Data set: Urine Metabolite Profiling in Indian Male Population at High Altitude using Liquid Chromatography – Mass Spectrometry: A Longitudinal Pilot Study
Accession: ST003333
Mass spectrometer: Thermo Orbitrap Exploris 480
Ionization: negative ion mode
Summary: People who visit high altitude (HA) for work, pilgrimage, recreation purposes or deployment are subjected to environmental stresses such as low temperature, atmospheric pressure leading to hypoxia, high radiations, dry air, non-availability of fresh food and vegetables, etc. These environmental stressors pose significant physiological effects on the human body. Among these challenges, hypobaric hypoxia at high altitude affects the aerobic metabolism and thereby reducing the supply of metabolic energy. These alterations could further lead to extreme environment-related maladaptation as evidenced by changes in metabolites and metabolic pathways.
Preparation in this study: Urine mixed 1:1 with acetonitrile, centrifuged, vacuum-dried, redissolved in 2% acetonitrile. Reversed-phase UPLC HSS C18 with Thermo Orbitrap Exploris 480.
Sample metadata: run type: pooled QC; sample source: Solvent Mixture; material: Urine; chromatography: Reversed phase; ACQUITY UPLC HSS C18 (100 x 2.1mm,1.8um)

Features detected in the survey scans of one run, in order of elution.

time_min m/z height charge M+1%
5.86 332.1161 6.5e6 - -
5.86 303.1074 3.4e6 - -
5.86 190.0502 2.6e6 - -
5.87 387.1645 5.1e6 - -
5.87 461.2010 5.0e6 - -
5.87 375.1644 3.8e6 - -
5.87 342.0816 2.2e6 - -
5.89 347.1333 1.9e7 1 13
5.89 275.0584 1.6e7 - -
5.89 327.1073 1.5e7 1 17
5.89 285.1332 1.2e7 1 12
5.89 261.0427 1.1e7 - -
5.89 279.0975 1.0e7 1 18
5.89 417.1749 9.6e6 1 24
5.89 229.0167 7.9e6 - -
5.89 199.8042 6.8e6 - -
5.89 419.1542 6.1e6 1 20
5.89 237.0890 6.0e6 - -
5.89 391.0325 5.8e6 1 23
5.89 299.1124 5.2e6 - -
5.89 139.1124 4.7e6 - -
5.89 162.0224 4.4e6 - -
5.89 311.1600 4.3e6 - -
5.89 548.2340 4.2e6 - -
5.89 183.1019 4.1e6 - -
5.89 359.0970 3.8e6 - -
5.89 346.0951 3.7e6 - -
5.89 155.1072 3.2e6 - -
5.89 231.0323 3.1e6 - -
5.89 357.1541 3.1e6 - -
5.89 242.1024 3.0e6 - -
5.89 318.1006 2.2e6 - -
5.91 197.8071 1.2e7 - -
5.91 236.0919 1.1e7 - -
5.91 172.0973 9.3e6 - -
5.91 230.9959 9.0e6 - -
5.91 471.1852 6.7e6 - -
5.91 451.0994 5.7e6 - -
5.91 430.1887 5.4e6 - -
5.91 303.1438 4.6e6 - -
5.91 113.0605 4.0e6 - -
5.91 377.1800 3.8e6 - -
5.91 254.9959 3.8e6 - -
5.91 245.1020 3.6e6 - -
5.91 157.1228 3.3e6 - -
5.91 273.1334 3.3e6 - -
5.91 301.0375 2.6e6 - -
5.91 301.9964 2.6e6 - -
5.91 393.1387 2.3e6 - -
5.92 397.1124 9.4e6 1 21
5.92 391.1594 6.8e6 1 16
5.92 278.1056 6.0e6 - -
5.92 215.1280 5.0e6 - -
5.92 320.1161 4.4e6 1 22
5.92 130.0870 2.5e6 - -
5.92 387.0918 2.4e6 - -
5.94 436.2183 1.4e7 - -
5.94 355.0655 1.0e7 - -
5.94 245.1384 8.9e6 - -
5.94 212.0919 8.8e6 - -
5.94 230.1024 7.9e6 - -
5.94 444.2043 5.3e6 - -
5.94 614.2078 5.2e6 - -
5.94 195.1019 4.4e6 - -
5.94 335.1699 4.2e6 - -
5.94 339.1071 2.8e6 - -
5.94 303.0532 2.4e6 - -
5.94 431.1651 2.3e6 - -
5.94 243.0864 2.3e6 - -
5.96 357.1176 1.8e7 1 19
5.96 243.1228 1.1e7 1 12
5.96 257.0115 9.9e6 1 12
5.96 295.1288 7.7e6 - -
5.96 146.0454 5.8e6 - -
5.96 157.0864 5.4e6 - -
5.96 438.0846 5.1e6 - -
5.96 615.1809 5.1e6 - -
5.96 429.2114 2.6e6 - -
5.96 167.0376 2.3e6 - -
5.96 389.1438 2.3e6 - -
5.96 241.0166 2.3e6 - -
5.97 159.0657 1.3e7 1 9
5.97 383.0426 1.2e7 1 19
5.97 349.1489 1.2e7 1 20
5.97 275.1125 9.2e6 - -
5.97 593.1061 8.9e6 - -
5.97 393.1749 6.7e6 - -
5.97 429.0808 6.6e6 - -
5.97 263.0949 6.2e6 - -
5.97 321.1079 5.3e6 - -
5.97 197.0811 4.5e6 - -
5.97 754.2535 4.4e6 - -
5.97 386.0633 2.8e6 - -
5.97 710.2276 2.7e6 - -
5.97 319.1386 2.6e6 - -
5.97 175.0969 2.6e6 - -
5.97 209.0811 2.5e6 - -
5.97 177.0186 2.4e6 - -
5.97 275.1489 2.4e6 - -
5.97 473.2009 2.4e6 - -
5.97 526.1908 2.3e6 - -
5.97 554.0952 2.3e6 - -
5.97 313.1757 2.2e6 - -
5.99 194.0449 1.0e7 - -
5.99 275.0220 1.0e7 1 9
5.99 372.1835 9.7e6 1 28
5.99 369.0811 7.1e6 - -
5.99 224.0919 4.0e6 - -
5.99 355.1383 3.1e6 - -
5.99 353.0320 3.0e6 - -
5.99 120.0122 2.8e6 - -
5.99 386.1263 2.6e6 - -
5.99 271.1540 2.4e6 - -
5.99 155.0708 2.3e6 - -
6.00 213.0760 1.4e7 1 11
6.00 429.1748 1.4e7 1 15
6.00 307.1386 9.3e6 - -
6.00 687.1654 7.0e6 1 56
6.00 427.1592 5.9e6 1 22
6.00 453.1384 5.0e6 - -
6.00 421.1698 4.8e6 - -
6.00 552.1699 3.7e6 - -
6.00 402.1211 3.0e6 - -
6.00 169.0863 3.0e6 - -
6.00 727.2426 2.9e6 - -
6.00 277.1182 2.8e6 - -
6.00 376.1418 2.7e6 - -
6.00 399.0916 2.7e6 - -
6.00 429.1384 2.3e6 - -
6.02 189.0761 1.8e7 - -
6.02 682.2328 1.0e7 - -
6.02 311.0761 8.9e6 - -
6.02 403.1955 8.7e6 1 23
6.02 648.1545 6.8e6 - -
6.02 459.1854 6.8e6 1 21
6.02 298.0743 6.2e6 - -
6.02 208.0971 6.1e6 - -
6.02 455.1540 4.9e6 - -
6.02 579.0904 4.7e6 - -
6.02 246.9907 4.6e6 - -
6.02 469.0791 4.4e6 - -
6.02 710.1915 3.8e6 - -
6.02 696.2480 3.5e6 - -
6.02 740.2383 3.4e6 - -
6.02 589.1652 3.3e6 - -
6.02 487.2167 3.1e6 - -
6.02 240.1232 2.8e6 - -
6.02 696.2118 2.6e6 - -
6.02 388.1419 2.6e6 - -
6.02 657.2376 2.5e6 - -
6.02 367.0113 2.4e6 - -
6.02 220.0606 2.2e6 - -
6.02 247.0813 2.2e6 - -
6.02 131.0346 2.2e6 - -
6.04 305.1053 1.9e7 1 14
6.04 243.0322 1.4e7 - -
6.04 540.2066 1.2e7 - -
6.04 252.0867 1.2e7 1 15
6.04 531.1236 1.1e7 - -
6.04 445.1697 4.8e6 - -
6.04 254.1024 4.8e6 - -
6.04 381.1305 4.1e6 - -
6.04 373.1487 3.9e6 1 20
6.04 691.3157 3.9e6 - -
6.04 412.1055 3.8e6 - -
6.04 572.1417 3.1e6 - -
6.04 112.9853 2.7e6 - -
6.04 386.1627 2.6e6 - -
6.04 311.1123 2.4e6 - -
6.06 183.0656 1.2e7 - -
6.06 202.0535 1.2e7 - -
6.06 327.1550 1.1e7 - -
6.06 172.0973 1.0e7 - -
6.06 355.1020 9.7e6 1 17
6.06 413.1074 7.7e6 - -
6.06 327.0709 7.1e6 - -
6.06 319.0481 5.8e6 - -
6.06 329.0866 4.3e6 - -
6.06 293.0147 3.9e6 - -
6.06 443.1543 3.7e6 - -
6.06 162.0224 3.7e6 - -
6.06 548.2151 3.0e6 - -
6.06 366.1576 2.4e6 - -
6.06 389.1802 2.2e6 - -
6.07 247.1177 1.2e7 - -
6.07 257.0478 1.0e7 - -
6.07 369.1175 7.4e6 - -
6.07 203.1281 6.5e6 - -
6.07 333.1542 6.4e6 1 17
6.07 378.1653 6.2e6 - -
6.07 125.0605 5.8e6 - -
6.07 457.1697 4.9e6 1 21
6.07 255.0864 4.4e6 - -
6.07 431.1906 4.0e6 - -
6.07 261.1333 3.5e6 - -
6.07 253.1071 2.9e6 - -
6.07 286.1650 2.8e6 - -
6.07 487.1800 2.8e6 - -
6.07 169.0500 2.6e6 - -
6.07 205.1073 2.3e6 - -
